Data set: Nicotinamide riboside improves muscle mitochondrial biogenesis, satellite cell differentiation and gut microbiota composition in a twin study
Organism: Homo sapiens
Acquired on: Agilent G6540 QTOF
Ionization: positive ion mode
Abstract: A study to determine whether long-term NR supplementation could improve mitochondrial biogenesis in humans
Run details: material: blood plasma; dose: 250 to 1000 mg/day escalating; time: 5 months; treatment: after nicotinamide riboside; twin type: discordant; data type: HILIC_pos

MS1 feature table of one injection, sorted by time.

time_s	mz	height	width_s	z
742	214.182	9.3e2	10	-
742	239.080	8.9e2	4	-
742	172.098	5.6e2	15	-
742	223.988	5.0e2	9	-
742	149.071	4.2e2	5	-
742	242.221	9.6e2	10	-
742	213.142	8.0e2	13	-
742	484.407	5.9e2	7	-
742	372.349	5.9e2	6	-
742	542.426	4.4e2	5	-
742	251.246	3.9e2	7	-
743	225.126	5.0e2	4	-
743	352.326	4.3e2	6	-
743	183.143	4.0e2	6	-
744	156.113	6.5e2	11	-
744	299.308	4.8e2	4	-
744	423.351	3.9e2	4	-
744	711.209	4.2e2	24	-
744	169.126	4.2e2	6	-
745	300.200	5.2e2	4	-
745	202.180	5.0e2	6	-
745	295.228	4.0e2	7	-
745	586.453	3.9e2	5	-
746	172.134	3.9e2	6	-
747	152.100	3.9e2	7	-
747	426.368	3.8e2	7	-
